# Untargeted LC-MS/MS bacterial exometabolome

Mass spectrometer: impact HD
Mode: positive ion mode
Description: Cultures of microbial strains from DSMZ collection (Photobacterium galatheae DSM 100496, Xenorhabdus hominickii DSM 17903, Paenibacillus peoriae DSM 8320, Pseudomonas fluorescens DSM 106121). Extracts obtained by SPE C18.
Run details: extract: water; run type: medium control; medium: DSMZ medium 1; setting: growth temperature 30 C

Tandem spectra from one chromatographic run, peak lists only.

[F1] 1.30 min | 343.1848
MZ=70.014 int=34
MZ=84.032 int=8
MZ=86.049 int=17
MZ=104.991 int=11
MZ=127.049 int=100
MZ=128.051 int=11
MZ=129.062 int=6
MZ=136.038 int=11
MZ=155.049 int=69
MZ=163.044 int=9
MZ=173.062 int=18
MZ=183.119 int=17
MZ=189.095 int=7
MZ=201.099 int=6

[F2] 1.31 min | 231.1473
MZ=70.014 int=16
MZ=72.030 int=100
MZ=73.033 int=5
MZ=84.033 int=3
MZ=86.049 int=44
MZ=90.902 int=2
MZ=113.067 int=10
MZ=114.068 int=2
MZ=116.029 int=32
MZ=118.041 int=2
MZ=132.064 int=9
MZ=132.920 int=5
MZ=141.067 int=9
MZ=150.935 int=6

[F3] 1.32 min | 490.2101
MZ=86.013 int=30
MZ=86.049 int=39
MZ=102.011 int=36
MZ=155.085 int=35
MZ=171.046 int=43
MZ=187.078 int=37
MZ=189.060 int=44
MZ=199.044 int=32
MZ=212.068 int=40
MZ=217.058 int=100
MZ=229.096 int=31
MZ=245.057 int=68
MZ=318.117 int=73
MZ=360.090 int=42

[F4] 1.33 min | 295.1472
MZ=83.997 int=9
MZ=86.049 int=10
MZ=103.012 int=9
MZ=120.041 int=100
MZ=121.044 int=8
MZ=136.039 int=17
MZ=144.045 int=4
MZ=165.024 int=7
MZ=166.055 int=9
MZ=177.074 int=6
MZ=194.972 int=6
MZ=203.092 int=6
MZ=232.073 int=5
MZ=247.087 int=4

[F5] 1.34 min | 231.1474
MZ=70.013 int=15
MZ=72.030 int=100
MZ=73.032 int=4
MZ=84.993 int=6
MZ=86.049 int=45
MZ=112.993 int=4
MZ=113.066 int=26
MZ=116.030 int=38
MZ=132.065 int=12
MZ=132.921 int=4
MZ=141.067 int=27
MZ=142.069 int=4
MZ=148.941 int=4
MZ=150.934 int=6

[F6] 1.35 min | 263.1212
MZ=70.014 int=51
MZ=83.997 int=41
MZ=86.049 int=100
MZ=98.931 int=28
MZ=104.009 int=16
MZ=110.030 int=20
MZ=120.042 int=18
MZ=132.045 int=27
MZ=134.959 int=16
MZ=144.048 int=19
MZ=150.022 int=27
MZ=159.059 int=34
MZ=170.032 int=27
MZ=195.053 int=18

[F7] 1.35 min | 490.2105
MZ=86.013 int=39
MZ=86.050 int=40
MZ=102.011 int=33
MZ=155.084 int=38
MZ=171.045 int=58
MZ=187.080 int=35
MZ=189.059 int=33
MZ=199.045 int=29
MZ=212.067 int=34
MZ=217.057 int=81
MZ=229.094 int=35
MZ=245.057 int=79
MZ=318.115 int=100
MZ=360.091 int=38

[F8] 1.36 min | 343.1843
MZ=70.014 int=33
MZ=84.033 int=10
MZ=86.049 int=16
MZ=102.010 int=8
MZ=104.990 int=9
MZ=127.048 int=100
MZ=128.052 int=8
MZ=136.039 int=8
MZ=141.065 int=11
MZ=155.049 int=73
MZ=163.044 int=12
MZ=173.061 int=10
MZ=183.119 int=13
MZ=303.070 int=16

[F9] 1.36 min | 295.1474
MZ=83.996 int=16
MZ=86.049 int=16
MZ=98.929 int=7
MZ=103.010 int=9
MZ=110.028 int=7
MZ=120.042 int=100
MZ=121.044 int=11
MZ=136.038 int=15
MZ=165.021 int=8
MZ=166.056 int=10
MZ=186.061 int=10
MZ=189.045 int=7
MZ=203.091 int=16
MZ=247.086 int=8

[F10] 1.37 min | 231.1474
MZ=70.014 int=15
MZ=72.030 int=100
MZ=73.034 int=5
MZ=84.992 int=23
MZ=86.049 int=61
MZ=96.035 int=6
MZ=98.003 int=6
MZ=112.994 int=5
MZ=113.066 int=40
MZ=116.031 int=49
MZ=132.064 int=8
MZ=141.067 int=56
MZ=150.934 int=7
MZ=169.068 int=5

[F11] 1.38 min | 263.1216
MZ=70.013 int=34
MZ=83.997 int=29
MZ=86.049 int=100
MZ=98.931 int=22
MZ=102.012 int=15
MZ=103.012 int=11
MZ=110.029 int=13
MZ=116.945 int=16
MZ=130.011 int=11
MZ=132.995 int=16
MZ=134.959 int=11
MZ=150.024 int=16
MZ=159.058 int=15
MZ=170.030 int=21

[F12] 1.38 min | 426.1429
MZ=84.033 int=71
MZ=86.049 int=23
MZ=94.021 int=51
MZ=120.041 int=41
MZ=130.012 int=17
MZ=130.049 int=36
MZ=136.040 int=100
MZ=138.019 int=22
MZ=148.025 int=20
MZ=173.098 int=39
MZ=217.093 int=31
MZ=223.082 int=21
MZ=244.107 int=24
MZ=292.148 int=31

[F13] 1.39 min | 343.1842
MZ=70.014 int=26
MZ=84.034 int=9
MZ=86.049 int=19
MZ=104.990 int=16
MZ=120.041 int=16
MZ=127.048 int=100
MZ=129.065 int=10
MZ=155.048 int=69
MZ=163.043 int=22
MZ=173.062 int=13
MZ=183.120 int=12
MZ=229.134 int=10
MZ=285.065 int=9
MZ=303.072 int=27

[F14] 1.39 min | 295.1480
MZ=83.996 int=12
MZ=84.033 int=7
MZ=86.050 int=22
MZ=98.931 int=8
MZ=103.012 int=8
MZ=120.041 int=100
MZ=121.043 int=9
MZ=136.039 int=12
MZ=165.023 int=8
MZ=166.055 int=9
MZ=186.064 int=11
MZ=189.046 int=7
MZ=203.091 int=28
MZ=247.087 int=7

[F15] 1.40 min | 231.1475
MZ=70.014 int=19
MZ=72.030 int=100
MZ=84.031 int=6
MZ=84.993 int=22
MZ=86.049 int=58
MZ=112.994 int=12
MZ=113.066 int=57
MZ=116.030 int=55
MZ=132.065 int=14
MZ=132.921 int=7
MZ=141.067 int=69
MZ=142.068 int=7
MZ=150.935 int=11
MZ=169.068 int=10

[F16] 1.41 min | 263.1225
MZ=70.014 int=33
MZ=83.997 int=37
MZ=86.049 int=100
MZ=104.010 int=19
MZ=110.029 int=17
MZ=116.945 int=24
MZ=120.040 int=13
MZ=132.994 int=29
MZ=150.024 int=22
MZ=152.974 int=13
MZ=159.057 int=19
MZ=162.987 int=17
MZ=170.027 int=21
MZ=180.998 int=15

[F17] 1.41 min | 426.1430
MZ=84.033 int=81
MZ=86.049 int=28
MZ=94.020 int=41
MZ=120.040 int=29
MZ=130.049 int=50
MZ=136.039 int=100
MZ=138.019 int=27
MZ=156.069 int=20
MZ=173.097 int=43
MZ=209.065 int=26
MZ=217.094 int=43
MZ=244.110 int=20
MZ=292.147 int=28
MZ=336.143 int=25

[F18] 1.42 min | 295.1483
MZ=83.997 int=14
MZ=86.049 int=15
MZ=103.011 int=8
MZ=120.041 int=100
MZ=136.038 int=19
MZ=165.022 int=8
MZ=166.054 int=7
MZ=186.062 int=7
MZ=189.044 int=7
MZ=194.972 int=6
MZ=203.092 int=24
MZ=232.075 int=8
MZ=247.088 int=13
MZ=275.083 int=9

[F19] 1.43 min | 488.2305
MZ=86.013 int=33
MZ=86.049 int=21
MZ=129.065 int=27
MZ=130.013 int=20
MZ=143.045 int=24
MZ=147.041 int=26
MZ=171.045 int=42
MZ=189.059 int=38
MZ=197.103 int=21
MZ=217.058 int=36
MZ=244.109 int=45
MZ=245.055 int=29
MZ=318.115 int=100
MZ=486.256 int=20

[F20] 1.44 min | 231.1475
MZ=70.014 int=12
MZ=72.030 int=65
MZ=84.992 int=29
MZ=86.049 int=54
MZ=112.994 int=13
MZ=113.066 int=71
MZ=116.030 int=38
MZ=132.065 int=8
MZ=132.923 int=5
MZ=141.066 int=100
MZ=142.069 int=13
MZ=150.935 int=7
MZ=168.950 int=7
MZ=169.067 int=7

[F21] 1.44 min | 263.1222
MZ=70.014 int=21
MZ=83.998 int=21
MZ=86.049 int=100
MZ=98.930 int=18
MZ=104.009 int=14
MZ=120.041 int=14
MZ=132.044 int=15
MZ=132.995 int=13
MZ=144.046 int=16
MZ=146.024 int=25
MZ=150.025 int=18
MZ=159.058 int=19
MZ=170.031 int=14
MZ=188.043 int=30

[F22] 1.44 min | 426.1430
MZ=84.033 int=75
MZ=86.049 int=19
MZ=94.021 int=36
MZ=120.042 int=18
MZ=130.048 int=37
MZ=136.039 int=100
MZ=138.018 int=18
MZ=164.038 int=17
MZ=171.083 int=16
MZ=173.098 int=26
MZ=217.094 int=40
MZ=244.106 int=22
MZ=292.148 int=27
MZ=336.142 int=16

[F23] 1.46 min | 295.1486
MZ=83.997 int=14
MZ=86.049 int=9
MZ=98.930 int=9
MZ=120.041 int=100
MZ=121.046 int=13
MZ=131.012 int=7
MZ=136.039 int=12
MZ=150.935 int=7
MZ=186.063 int=11
MZ=194.973 int=7
MZ=203.091 int=20
MZ=232.074 int=7
MZ=247.086 int=11
MZ=275.084 int=12

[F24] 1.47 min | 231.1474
MZ=70.014 int=12
MZ=72.030 int=61
MZ=73.032 int=6
MZ=84.992 int=42
MZ=86.049 int=56
MZ=112.992 int=12
MZ=113.066 int=78
MZ=116.031 int=23
MZ=132.920 int=11
MZ=141.067 int=100
MZ=142.069 int=8
MZ=148.940 int=10
MZ=150.935 int=13
MZ=211.084 int=9

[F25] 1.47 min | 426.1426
MZ=84.033 int=100
MZ=86.050 int=29
MZ=94.021 int=39
MZ=120.040 int=21
MZ=130.048 int=43
MZ=136.039 int=94
MZ=138.017 int=24
MZ=164.041 int=23
MZ=173.097 int=35
MZ=217.094 int=28
MZ=244.108 int=20
MZ=249.140 int=17
MZ=274.138 int=19
MZ=292.149 int=23

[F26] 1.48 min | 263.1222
MZ=86.049 int=100
MZ=98.931 int=19
MZ=110.029 int=16
MZ=116.946 int=28
MZ=130.027 int=14
MZ=132.041 int=23
MZ=132.995 int=28
MZ=144.047 int=30
MZ=146.025 int=61
MZ=150.025 int=15
MZ=159.059 int=37
MZ=170.029 int=19
MZ=188.043 int=50
MZ=200.991 int=14

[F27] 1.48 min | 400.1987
MZ=84.033 int=43
MZ=86.049 int=28
MZ=96.985 int=17
MZ=129.064 int=25
MZ=130.012 int=23
MZ=130.048 int=28
MZ=158.060 int=28
MZ=164.076 int=60
MZ=182.088 int=100
MZ=197.102 int=19
MZ=225.100 int=27
MZ=226.085 int=20
MZ=243.112 int=41
MZ=356.207 int=24

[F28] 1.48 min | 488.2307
MZ=86.013 int=31
MZ=86.048 int=22
MZ=129.065 int=19
MZ=130.012 int=20
MZ=143.045 int=40
MZ=143.084 int=19
MZ=147.043 int=25
MZ=171.046 int=54
MZ=189.061 int=19
MZ=205.056 int=27
MZ=215.114 int=19
MZ=244.107 int=40
MZ=318.114 int=100
MZ=486.264 int=22

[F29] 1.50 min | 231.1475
MZ=70.013 int=11
MZ=72.030 int=89
MZ=84.033 int=15
MZ=84.992 int=34
MZ=86.049 int=60
MZ=96.037 int=11
MZ=112.993 int=22
MZ=113.066 int=84
MZ=116.031 int=22
MZ=141.067 int=100
MZ=142.070 int=12
MZ=150.935 int=27
MZ=169.069 int=11
MZ=211.083 int=12

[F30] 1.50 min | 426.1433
MZ=84.033 int=68
MZ=86.049 int=20
MZ=94.019 int=34
MZ=120.042 int=15
MZ=129.066 int=12
MZ=130.048 int=48
MZ=136.039 int=100
MZ=138.020 int=18
MZ=164.040 int=16
MZ=171.081 int=11
MZ=173.098 int=34
MZ=217.094 int=36
MZ=292.148 int=16
MZ=380.138 int=14

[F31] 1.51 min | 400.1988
MZ=70.015 int=18
MZ=84.033 int=64
MZ=86.049 int=23
MZ=96.984 int=21
MZ=129.064 int=24
MZ=130.011 int=20
MZ=130.049 int=33
MZ=164.076 int=53
MZ=182.089 int=100
MZ=197.101 int=26
MZ=225.099 int=32
MZ=226.086 int=23
MZ=243.112 int=30
MZ=356.204 int=22

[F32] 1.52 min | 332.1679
MZ=72.030 int=29
MZ=83.996 int=17
MZ=86.049 int=41
MZ=104.991 int=25
MZ=118.046 int=13
MZ=142.052 int=9
MZ=149.025 int=100
MZ=150.029 int=12
MZ=152.037 int=11
MZ=173.061 int=13
MZ=187.080 int=32
MZ=197.101 int=22
MZ=233.091 int=19
MZ=247.082 int=10

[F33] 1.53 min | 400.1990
MZ=84.033 int=57
MZ=86.049 int=40
MZ=96.984 int=34
MZ=129.064 int=36
MZ=130.012 int=32
MZ=130.049 int=36
MZ=164.076 int=67
MZ=179.087 int=22
MZ=182.088 int=100
MZ=183.091 int=17
MZ=197.101 int=21
MZ=225.100 int=34
MZ=243.113 int=39
MZ=356.207 int=26

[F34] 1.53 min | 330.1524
MZ=72.030 int=24
MZ=83.997 int=30
MZ=86.049 int=71
MZ=102.012 int=10
MZ=104.991 int=37
MZ=106.006 int=13
MZ=118.046 int=11
MZ=127.049 int=11
MZ=142.050 int=11
MZ=149.026 int=100
MZ=150.028 int=11
MZ=152.036 int=12
MZ=187.080 int=40
MZ=197.102 int=53

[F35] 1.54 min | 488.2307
MZ=86.013 int=27
MZ=86.049 int=21
MZ=129.065 int=18
MZ=130.012 int=14
MZ=143.046 int=27
MZ=143.083 int=19
MZ=147.041 int=20
MZ=171.045 int=41
MZ=189.059 int=16
MZ=205.056 int=28
MZ=215.114 int=16
MZ=244.108 int=37
MZ=318.115 int=100
MZ=319.121 int=16

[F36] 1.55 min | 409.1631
MZ=102.011 int=9
MZ=110.029 int=4
MZ=120.041 int=100
MZ=121.044 int=6
MZ=129.065 int=6
MZ=136.041 int=9
MZ=141.031 int=9
MZ=145.027 int=4
MZ=159.044 int=15
MZ=177.073 int=4
MZ=187.042 int=6
MZ=223.083 int=10
MZ=231.091 int=4
MZ=235.086 int=6

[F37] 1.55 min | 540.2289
MZ=86.051 int=6
MZ=120.041 int=7
MZ=129.065 int=10
MZ=136.039 int=100
MZ=137.041 int=8
MZ=175.041 int=7
MZ=175.081 int=7
MZ=185.026 int=8
MZ=189.058 int=8
MZ=203.041 int=7
MZ=235.121 int=12
MZ=348.107 int=17
MZ=366.117 int=9
MZ=500.277 int=9

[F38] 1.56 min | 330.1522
MZ=72.030 int=17
MZ=83.997 int=42
MZ=86.049 int=93
MZ=104.990 int=35
MZ=106.007 int=26
MZ=118.047 int=11
MZ=127.048 int=9
MZ=129.065 int=10
MZ=149.025 int=100
MZ=152.035 int=15
MZ=187.079 int=31
MZ=197.102 int=65
MZ=198.103 int=12
MZ=233.091 int=10

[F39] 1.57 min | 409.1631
MZ=83.997 int=8
MZ=84.034 int=4
MZ=86.050 int=4
MZ=102.011 int=8
MZ=120.041 int=100
MZ=121.044 int=8
MZ=124.000 int=4
MZ=136.039 int=13
MZ=141.029 int=8
MZ=159.044 int=12
MZ=187.041 int=4
MZ=223.083 int=8
MZ=231.090 int=4
MZ=235.087 int=3

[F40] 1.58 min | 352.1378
MZ=72.029 int=6
MZ=83.996 int=5
MZ=120.041 int=100
MZ=121.044 int=10
MZ=130.026 int=7
MZ=136.038 int=22
MZ=142.015 int=5
MZ=143.083 int=8
MZ=159.045 int=16
MZ=166.054 int=14
MZ=175.057 int=11
MZ=190.058 int=6
MZ=235.084 int=13
MZ=352.138 int=8

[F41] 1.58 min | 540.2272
MZ=120.042 int=6
MZ=129.065 int=7
MZ=130.011 int=4
MZ=136.039 int=100
MZ=137.043 int=12
MZ=175.041 int=6
MZ=185.026 int=5
MZ=189.056 int=4
MZ=203.040 int=7
MZ=235.120 int=7
MZ=244.070 int=4
MZ=348.109 int=20
MZ=366.118 int=7
MZ=500.283 int=5

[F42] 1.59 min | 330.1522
MZ=72.030 int=15
MZ=83.996 int=31
MZ=86.049 int=80
MZ=104.990 int=35
MZ=106.007 int=27
MZ=118.045 int=7
MZ=127.048 int=8
MZ=129.028 int=7
MZ=141.030 int=8
MZ=149.025 int=100
MZ=173.062 int=7
MZ=187.079 int=15
MZ=197.101 int=64
MZ=233.093 int=7

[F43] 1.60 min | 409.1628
MZ=102.012 int=8
MZ=103.012 int=3
MZ=120.041 int=100
MZ=121.044 int=13
MZ=124.000 int=3
MZ=129.065 int=3
MZ=136.040 int=6
MZ=141.029 int=7
MZ=145.026 int=4
MZ=159.043 int=11
MZ=177.071 int=5
MZ=187.044 int=3
MZ=223.084 int=7
MZ=231.089 int=3

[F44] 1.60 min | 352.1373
MZ=72.031 int=8
MZ=83.997 int=6
MZ=84.034 int=5
MZ=86.049 int=7
MZ=120.041 int=100
MZ=121.044 int=9
MZ=136.039 int=29
MZ=141.031 int=12
MZ=159.043 int=28
MZ=166.055 int=11
MZ=175.057 int=8
MZ=235.084 int=13
MZ=265.099 int=5
MZ=352.137 int=7

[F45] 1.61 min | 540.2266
MZ=120.041 int=9
MZ=129.064 int=7
MZ=136.039 int=100
MZ=137.043 int=11
MZ=175.080 int=6
MZ=189.058 int=6
MZ=197.100 int=5
MZ=203.041 int=8
MZ=235.122 int=10
MZ=263.120 int=4
MZ=320.110 int=7
MZ=348.106 int=17
MZ=366.117 int=7
MZ=500.272 int=5

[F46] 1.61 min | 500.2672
MZ=84.033 int=25
MZ=86.049 int=39
MZ=129.065 int=62
MZ=130.048 int=22
MZ=130.067 int=14
MZ=147.079 int=38
MZ=159.044 int=13
MZ=189.058 int=15
MZ=197.103 int=29
MZ=215.115 int=12
MZ=240.113 int=35
MZ=260.178 int=19
MZ=353.208 int=18
MZ=500.269 int=100

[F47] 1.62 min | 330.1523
MZ=72.030 int=8
MZ=83.997 int=40
MZ=86.050 int=56
MZ=104.991 int=22
MZ=106.008 int=21
MZ=120.040 int=7
MZ=129.029 int=5
MZ=138.021 int=5
MZ=141.031 int=8
MZ=149.025 int=100
MZ=152.037 int=5
MZ=168.073 int=5
MZ=187.081 int=9
MZ=197.101 int=64

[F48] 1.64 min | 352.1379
MZ=84.034 int=11
MZ=114.013 int=6
MZ=120.041 int=100
MZ=121.045 int=19
MZ=129.065 int=7
MZ=130.027 int=13
MZ=136.039 int=14
MZ=141.030 int=5
MZ=152.037 int=8
MZ=159.044 int=24
MZ=166.055 int=14
MZ=175.059 int=7
MZ=235.085 int=14
MZ=352.136 int=7

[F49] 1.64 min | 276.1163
MZ=98.931 int=25
MZ=116.945 int=17
MZ=118.027 int=6
MZ=120.042 int=12
MZ=130.027 int=7
MZ=132.921 int=6
MZ=134.959 int=13
MZ=144.045 int=16
MZ=146.025 int=54
MZ=150.934 int=13
MZ=159.059 int=20
MZ=170.028 int=9
MZ=188.042 int=100
MZ=189.046 int=13

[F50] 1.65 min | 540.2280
MZ=84.034 int=4
MZ=86.050 int=5
MZ=120.041 int=10
MZ=129.064 int=5
MZ=136.039 int=100
MZ=137.043 int=10
MZ=175.041 int=7
MZ=189.062 int=5
MZ=197.100 int=6
MZ=203.040 int=8
MZ=235.121 int=8
MZ=348.105 int=17
MZ=366.113 int=4
MZ=500.284 int=4

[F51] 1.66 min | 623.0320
MZ=289.926 int=6
MZ=331.940 int=10
MZ=351.948 int=6
MZ=393.962 int=17
MZ=395.957 int=4
MZ=413.968 int=12
MZ=415.963 int=12
MZ=455.981 int=15
MZ=475.987 int=20
MZ=477.984 int=30
MZ=540.003 int=85
MZ=541.008 int=8
MZ=558.014 int=29
MZ=623.032 int=100

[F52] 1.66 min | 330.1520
MZ=72.030 int=8
MZ=83.997 int=24
MZ=86.049 int=66
MZ=87.053 int=7
MZ=104.991 int=32
MZ=106.007 int=15
MZ=129.027 int=9
MZ=129.065 int=7
MZ=141.030 int=9
MZ=149.026 int=100
MZ=150.029 int=8
MZ=180.074 int=10
MZ=187.079 int=12
MZ=197.102 int=53

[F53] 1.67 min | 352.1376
MZ=103.011 int=6
MZ=120.041 int=100
MZ=121.046 int=8
MZ=129.064 int=8
MZ=130.026 int=9
MZ=136.039 int=6
MZ=141.031 int=9
MZ=152.036 int=7
MZ=159.043 int=20
MZ=166.054 int=17
MZ=172.046 int=6
MZ=188.041 int=7
MZ=235.084 int=13
MZ=352.135 int=8

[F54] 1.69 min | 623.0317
MZ=289.926 int=6
MZ=331.942 int=8
MZ=351.946 int=8
MZ=393.960 int=14
MZ=413.969 int=12
MZ=415.966 int=12
MZ=455.981 int=14
MZ=457.977 int=5
MZ=475.988 int=18
MZ=477.984 int=31
MZ=540.003 int=83
MZ=541.006 int=10
MZ=558.014 int=28
MZ=623.032 int=100

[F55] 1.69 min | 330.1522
MZ=83.996 int=22
MZ=86.049 int=49
MZ=104.990 int=24
MZ=106.008 int=15
MZ=110.029 int=8
MZ=120.041 int=6
MZ=141.030 int=7
MZ=149.025 int=100
MZ=150.028 int=6
MZ=173.062 int=6
MZ=180.070 int=8
MZ=187.079 int=12
MZ=197.102 int=40
MZ=198.104 int=6

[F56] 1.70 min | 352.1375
MZ=72.028 int=4
MZ=84.035 int=4
MZ=110.031 int=6
MZ=120.041 int=100
MZ=121.045 int=7
MZ=129.065 int=10
MZ=130.028 int=7
MZ=136.039 int=9
MZ=141.030 int=7
MZ=143.084 int=4
MZ=152.037 int=5
MZ=159.043 int=27
MZ=166.054 int=25
MZ=235.086 int=17

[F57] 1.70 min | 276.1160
MZ=98.931 int=30
MZ=116.945 int=11
MZ=118.024 int=14
MZ=120.041 int=15
MZ=130.027 int=9
MZ=132.921 int=9
MZ=134.960 int=13
MZ=144.045 int=19
MZ=146.025 int=73
MZ=150.935 int=12
MZ=159.058 int=16
MZ=170.031 int=9
MZ=188.042 int=100
MZ=189.046 int=9

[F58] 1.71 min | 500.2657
MZ=86.049 int=26
MZ=102.010 int=19
MZ=129.064 int=100
MZ=130.048 int=20
MZ=147.078 int=40
MZ=171.044 int=17
MZ=197.100 int=29
MZ=201.097 int=14
MZ=213.061 int=17
MZ=222.100 int=15
MZ=240.112 int=73
MZ=258.124 int=15
MZ=353.204 int=27
MZ=500.268 int=94

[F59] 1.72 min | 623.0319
MZ=289.926 int=5
MZ=331.940 int=8
MZ=351.948 int=9
MZ=353.944 int=5
MZ=393.961 int=18
MZ=413.967 int=11
MZ=415.964 int=13
MZ=455.980 int=16
MZ=475.989 int=19
MZ=477.984 int=28
MZ=540.003 int=84
MZ=541.008 int=10
MZ=558.014 int=28
MZ=623.032 int=100

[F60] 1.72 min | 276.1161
MZ=98.931 int=25
MZ=116.945 int=17
MZ=118.024 int=9
MZ=120.041 int=10
MZ=130.026 int=13
MZ=132.045 int=10
MZ=134.960 int=12
MZ=144.046 int=17
MZ=146.025 int=81
MZ=150.934 int=9
MZ=152.973 int=9
MZ=159.060 int=13
MZ=188.042 int=100
MZ=189.044 int=11

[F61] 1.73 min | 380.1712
MZ=72.031 int=6
MZ=110.030 int=6
MZ=112.009 int=12
MZ=120.041 int=100
MZ=121.044 int=6
MZ=129.065 int=4
MZ=144.028 int=5
MZ=150.026 int=4
MZ=166.054 int=4
MZ=189.059 int=4
MZ=219.126 int=13
MZ=233.091 int=7
MZ=263.119 int=4
MZ=277.093 int=4

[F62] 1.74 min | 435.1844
MZ=72.029 int=58
MZ=86.049 int=31
MZ=120.042 int=63
MZ=129.064 int=30
MZ=141.033 int=22
MZ=150.025 int=31
MZ=159.046 int=100
MZ=171.045 int=25
MZ=173.062 int=26
MZ=187.044 int=73
MZ=189.059 int=21
MZ=197.101 int=23
MZ=199.046 int=24
MZ=201.097 int=36

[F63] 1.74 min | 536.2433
MZ=120.041 int=20
MZ=129.065 int=9
MZ=136.039 int=44
MZ=141.065 int=10
MZ=152.048 int=10
MZ=153.067 int=11
MZ=183.094 int=12
MZ=203.093 int=17
MZ=223.096 int=13
MZ=342.179 int=11
MZ=405.214 int=16
MZ=449.208 int=9
MZ=492.251 int=46
MZ=536.244 int=100

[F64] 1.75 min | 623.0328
MZ=287.931 int=4
MZ=331.940 int=9
MZ=351.948 int=5
MZ=393.961 int=17
MZ=413.968 int=9
MZ=415.964 int=14
MZ=455.983 int=15
MZ=457.976 int=4
MZ=475.987 int=19
MZ=477.984 int=30
MZ=540.002 int=82
MZ=541.006 int=9
MZ=558.014 int=32
MZ=623.032 int=100

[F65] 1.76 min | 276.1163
MZ=98.931 int=22
MZ=116.946 int=15
MZ=132.043 int=7
MZ=132.920 int=7
MZ=134.959 int=11
MZ=144.045 int=13
MZ=146.026 int=74
MZ=150.934 int=7
MZ=152.974 int=10
MZ=159.059 int=15
MZ=170.030 int=12
MZ=188.042 int=100
MZ=189.047 int=9
MZ=205.069 int=7

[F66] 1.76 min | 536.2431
MZ=120.041 int=22
MZ=136.040 int=41
MZ=141.067 int=16
MZ=152.048 int=11
MZ=153.067 int=12
MZ=189.060 int=10
MZ=203.090 int=17
MZ=223.093 int=10
MZ=256.119 int=14
MZ=342.181 int=14
MZ=405.218 int=13
MZ=492.252 int=46
MZ=493.251 int=16
MZ=536.244 int=100

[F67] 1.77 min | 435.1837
MZ=72.030 int=30
MZ=86.050 int=18
MZ=120.042 int=49
MZ=127.048 int=15
MZ=129.065 int=31
MZ=143.083 int=18
MZ=150.024 int=23
MZ=159.044 int=100
MZ=171.045 int=19
MZ=187.043 int=57
MZ=187.080 int=19
MZ=189.059 int=18
MZ=203.075 int=16
MZ=249.104 int=22

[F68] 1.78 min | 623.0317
MZ=289.926 int=6
MZ=331.941 int=8
MZ=351.948 int=8
MZ=393.961 int=15
MZ=413.968 int=12
MZ=415.964 int=12
MZ=455.981 int=14
MZ=457.976 int=5
MZ=475.989 int=18
MZ=477.984 int=32
MZ=540.003 int=87
MZ=541.008 int=11
MZ=558.015 int=31
MZ=623.033 int=100

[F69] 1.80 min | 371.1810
MZ=83.997 int=47
MZ=86.049 int=73
MZ=101.027 int=16
MZ=102.012 int=19
MZ=110.029 int=19
MZ=120.041 int=12
MZ=129.030 int=11
MZ=130.013 int=100
MZ=130.048 int=14
MZ=141.030 int=12
MZ=147.042 int=56
MZ=187.078 int=14
MZ=197.102 int=51
MZ=328.107 int=13

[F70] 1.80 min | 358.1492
MZ=70.014 int=28
MZ=83.996 int=39
MZ=86.050 int=81
MZ=87.992 int=22
MZ=104.990 int=22
MZ=127.049 int=28
MZ=129.064 int=32
MZ=134.007 int=20
MZ=155.046 int=19
MZ=163.044 int=22
MZ=187.080 int=59
MZ=197.102 int=100
MZ=229.129 int=18
MZ=244.111 int=19

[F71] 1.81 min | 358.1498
MZ=70.014 int=23
MZ=83.996 int=52
MZ=86.050 int=86
MZ=87.992 int=19
MZ=104.992 int=38
MZ=115.991 int=13
MZ=127.049 int=33
MZ=129.028 int=28
MZ=129.064 int=17
MZ=134.008 int=27
MZ=155.049 int=20
MZ=163.042 int=40
MZ=187.078 int=45
MZ=197.101 int=100

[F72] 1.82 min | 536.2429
MZ=120.041 int=12
MZ=136.039 int=23
MZ=141.067 int=13
MZ=152.048 int=8
MZ=153.069 int=8
MZ=203.091 int=13
MZ=223.094 int=11
MZ=256.119 int=10
MZ=405.215 int=12
MZ=433.203 int=11
MZ=449.206 int=12
MZ=492.251 int=44
MZ=493.254 int=15
MZ=536.244 int=100

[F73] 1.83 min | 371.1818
MZ=83.996 int=56
MZ=84.033 int=11
MZ=86.049 int=83
MZ=101.029 int=12
MZ=102.010 int=13
MZ=110.030 int=23
MZ=129.065 int=25
MZ=130.012 int=100
MZ=130.048 int=17
MZ=136.041 int=11
MZ=147.041 int=64
MZ=187.077 int=13
MZ=197.103 int=77
MZ=225.099 int=15

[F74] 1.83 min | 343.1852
MZ=70.013 int=22
MZ=86.049 int=13
MZ=102.009 int=14
MZ=104.990 int=23
MZ=120.041 int=23
MZ=127.049 int=100
MZ=129.064 int=25
MZ=155.048 int=66
MZ=156.048 int=13
MZ=163.044 int=32
MZ=183.080 int=24
MZ=183.120 int=17
MZ=201.098 int=12
MZ=229.094 int=20

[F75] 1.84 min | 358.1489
MZ=70.014 int=10
MZ=83.996 int=42
MZ=86.049 int=96
MZ=87.993 int=15
MZ=104.990 int=12
MZ=115.994 int=17
MZ=127.047 int=15
MZ=129.065 int=11
MZ=134.007 int=25
MZ=155.048 int=15
MZ=163.045 int=14
MZ=187.078 int=19
MZ=197.101 int=100
MZ=211.082 int=13

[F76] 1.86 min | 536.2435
MZ=120.042 int=22
MZ=136.039 int=16
MZ=141.067 int=15
MZ=152.049 int=12
MZ=180.044 int=10
MZ=183.093 int=8
MZ=203.090 int=14
MZ=223.094 int=9
MZ=231.089 int=7
MZ=342.183 int=13
MZ=405.215 int=16
MZ=492.251 int=46
MZ=493.255 int=12
MZ=536.241 int=100

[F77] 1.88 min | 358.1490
MZ=83.997 int=51
MZ=86.049 int=92
MZ=87.992 int=21
MZ=104.992 int=24
MZ=115.995 int=13
MZ=127.048 int=12
MZ=129.027 int=13
MZ=134.008 int=37
MZ=141.030 int=10
MZ=155.049 int=14
MZ=163.043 int=12
MZ=187.079 int=30
MZ=197.102 int=100
MZ=198.104 int=12

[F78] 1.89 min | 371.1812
MZ=83.996 int=43
MZ=86.050 int=52
MZ=102.012 int=11
MZ=110.031 int=11
MZ=129.029 int=13
MZ=129.064 int=26
MZ=130.012 int=100
MZ=131.015 int=9
MZ=136.041 int=24
MZ=138.021 int=8
MZ=141.030 int=15
MZ=147.042 int=64
MZ=197.101 int=50
MZ=198.102 int=9

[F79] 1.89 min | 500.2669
MZ=84.033 int=20
MZ=86.049 int=19
MZ=129.064 int=100
MZ=147.078 int=10
MZ=148.026 int=15
MZ=189.060 int=10
MZ=222.098 int=15
MZ=240.113 int=70
MZ=261.125 int=20
MZ=335.195 int=30
MZ=353.206 int=51
MZ=354.210 int=11
MZ=456.282 int=11
MZ=500.269 int=53

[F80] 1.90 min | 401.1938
MZ=70.014 int=27
MZ=86.050 int=33
MZ=102.011 int=16
MZ=127.050 int=10
MZ=129.064 int=17
MZ=130.012 int=10
MZ=141.066 int=10
MZ=156.069 int=17
MZ=171.047 int=9
MZ=173.061 int=100
MZ=174.065 int=18
MZ=182.086 int=14
MZ=183.088 int=11
MZ=201.096 int=61

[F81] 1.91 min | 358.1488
MZ=70.013 int=16
MZ=73.974 int=17
MZ=83.997 int=31
MZ=86.049 int=92
MZ=87.993 int=23
MZ=104.990 int=15
MZ=115.993 int=21
MZ=127.048 int=15
MZ=129.027 int=10
MZ=134.007 int=39
MZ=163.042 int=19
MZ=187.080 int=15
MZ=197.101 int=100
MZ=198.105 int=12

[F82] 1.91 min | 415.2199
MZ=86.049 int=35
MZ=96.036 int=25
MZ=141.066 int=34
MZ=152.048 int=22
MZ=153.068 int=48
MZ=155.048 int=27
MZ=169.103 int=23
MZ=173.062 int=37
MZ=183.095 int=21
MZ=215.115 int=70
MZ=258.136 int=43
MZ=312.176 int=26
MZ=371.229 int=60
MZ=415.223 int=100

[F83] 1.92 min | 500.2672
MZ=84.033 int=23
MZ=86.050 int=15
MZ=129.064 int=100
MZ=130.068 int=16
MZ=148.027 int=10
MZ=189.060 int=15
MZ=222.098 int=19
MZ=240.113 int=91
MZ=241.115 int=19
MZ=261.125 int=29
MZ=325.209 int=10
MZ=335.194 int=28
MZ=353.207 int=60
MZ=500.268 int=44

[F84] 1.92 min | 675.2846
MZ=70.014 int=6
MZ=129.065 int=6
MZ=157.064 int=6
MZ=171.044 int=5
MZ=185.064 int=21
MZ=217.057 int=8
MZ=227.039 int=5
MZ=235.069 int=14
MZ=245.055 int=25
MZ=314.117 int=8
MZ=332.132 int=100
MZ=333.133 int=13
MZ=672.325 int=8
MZ=673.334 int=5

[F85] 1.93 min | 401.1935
MZ=70.014 int=25
MZ=72.029 int=11
MZ=83.997 int=15
MZ=84.034 int=12
MZ=86.049 int=34
MZ=127.048 int=12
MZ=129.065 int=10
MZ=156.069 int=14
MZ=164.076 int=10
MZ=171.046 int=9
MZ=173.062 int=100
MZ=187.042 int=9
MZ=201.096 int=63
MZ=202.098 int=11

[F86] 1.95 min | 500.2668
MZ=84.033 int=12
MZ=86.049 int=14
MZ=129.064 int=100
MZ=148.027 int=12
MZ=222.101 int=17
MZ=240.113 int=75
MZ=241.115 int=17
MZ=261.125 int=16
MZ=270.164 int=15
MZ=325.208 int=11
MZ=335.197 int=20
MZ=353.207 int=46
MZ=354.209 int=12
MZ=500.266 int=42

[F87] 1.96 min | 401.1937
MZ=70.014 int=15
MZ=83.997 int=9
MZ=84.033 int=25
MZ=86.048 int=18
MZ=102.012 int=9
MZ=110.029 int=8
MZ=127.049 int=15
MZ=141.065 int=9
MZ=155.047 int=7
MZ=156.068 int=9
MZ=173.062 int=100
MZ=174.065 int=10
MZ=184.067 int=8
MZ=201.097 int=48

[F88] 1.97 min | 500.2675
MZ=84.033 int=10
MZ=86.049 int=22
MZ=129.065 int=100
MZ=130.010 int=9
MZ=130.065 int=9
MZ=240.113 int=66
MZ=241.116 int=12
MZ=261.124 int=19
MZ=270.161 int=11
MZ=325.207 int=12
MZ=335.195 int=20
MZ=353.204 int=41
MZ=354.211 int=10
MZ=500.268 int=36

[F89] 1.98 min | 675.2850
MZ=70.014 int=5
MZ=148.026 int=5
MZ=157.064 int=7
MZ=171.045 int=4
MZ=185.064 int=19
MZ=217.057 int=9
MZ=235.071 int=18
MZ=245.056 int=27
MZ=314.122 int=5
MZ=332.132 int=100
MZ=333.135 int=18
MZ=672.325 int=5
MZ=673.342 int=4
MZ=675.285 int=5

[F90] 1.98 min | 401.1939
MZ=70.014 int=22
MZ=83.996 int=12
MZ=84.034 int=17
MZ=86.049 int=27
MZ=110.057 int=12
MZ=129.064 int=16
MZ=143.083 int=11
MZ=155.048 int=10
MZ=155.085 int=15
MZ=156.070 int=21
MZ=171.047 int=11
MZ=173.062 int=100
MZ=197.103 int=11
MZ=201.097 int=52

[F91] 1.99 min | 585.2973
MZ=86.047 int=4
MZ=129.064 int=6
MZ=141.069 int=4
MZ=155.047 int=3
MZ=180.049 int=8
MZ=183.095 int=7
MZ=189.058 int=30
MZ=223.097 int=5
MZ=308.190 int=9
MZ=352.189 int=4
MZ=541.304 int=25
MZ=542.309 int=8
MZ=558.014 int=4
MZ=585.298 int=100
